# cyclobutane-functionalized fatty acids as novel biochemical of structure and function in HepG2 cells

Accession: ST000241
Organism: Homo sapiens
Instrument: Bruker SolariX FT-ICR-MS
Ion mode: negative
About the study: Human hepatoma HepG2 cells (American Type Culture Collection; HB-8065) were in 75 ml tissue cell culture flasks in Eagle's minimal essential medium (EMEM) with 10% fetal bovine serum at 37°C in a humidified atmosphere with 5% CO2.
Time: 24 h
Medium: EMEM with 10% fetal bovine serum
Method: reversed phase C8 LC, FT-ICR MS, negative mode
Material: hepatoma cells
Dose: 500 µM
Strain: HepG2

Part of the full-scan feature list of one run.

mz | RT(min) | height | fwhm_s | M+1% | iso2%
459.196 | 50.25 | 9.1e4 | 20 | - | -
766.520 | 50.27 | 1.3e5 | 14 | - | -
831.572 | 50.31 | 1.0e5 | 23 | - | -
650.507 | 50.34 | 5.8e4 | 8 | - | -
742.521 | 50.36 | 1.3e5 | 60 | - | -
767.523 | 50.37 | 9.9e4 | 9 | - | -
740.505 | 50.39 | 9.0e4 | 8 | - | -
714.492 | 50.66 | 7.3e4 | 10 | - | -
740.506 | 50.67 | 1.1e5 | 8 | - | -
740.506 | 50.84 | 9.1e4 | 6 | - | -
1450.913 | 50.99 | 1.2e5 | 12 | - | -
740.506 | 51.02 | 1.3e5 | 22 | - | -
714.492 | 51.06 | 1.2e5 | 15 | - | -
871.525 | 51.08 | 1.0e5 | 5 | - | -
1449.905 | 51.09 | 1.1e5 | 6 | - | -
767.523 | 51.11 | 1.2e5 | 12 | - | -
750.566 | 51.12 | 8.0e4 | 9 | - | -
764.503 | 51.14 | 1.1e5 | 12 | - | -
717.511 | 51.15 | 6.4e4 | 9 | - | -
807.575 | 51.17 | 1.1e5 | 10 | - | -
828.532 | 51.18 | 1.3e5 | 9 | - | -
922.551 | 51.18 | 1.1e5 | 8 | - | -
897.540 | 51.23 | 1.3e5 | 28 | - | -
718.522 | 51.23 | 9.8e4 | 31 | - | -
845.512 | 51.24 | 1.3e5 | 28 | - | -
990.532 | 51.24 | 8.4e4 | 11 | - | -
267.530 | 51.27 | 7.4e4 | 28 | - | -
650.051 | 51.27 | 6.8e4 | 9 | - | -
1006.490 | 51.29 | 1.1e5 | 13 | - | -
276.203 | 51.29 | 1.1e5 | 45 | - | -
964.520 | 51.30 | 1.3e5 | 26 | - | -
258.858 | 51.30 | 7.9e4 | 27 | - | -
716.507 | 51.32 | 1.0e5 | 25 | - | -
802.559 | 51.35 | 1.0e5 | 8 | - | -
276.537 | 51.35 | 5.7e4 | 10 | - | -
792.546 | 51.38 | 1.1e5 | 10 | - | -
764.525 | 51.39 | 1.4e5 | 28 | - | -
856.573 | 51.41 | 1.3e5 | 37 | - | -
807.576 | 51.44 | 1.0e5 | 19 | - | -
828.084 | 51.50 | 1.1e5 | 15 | - | -
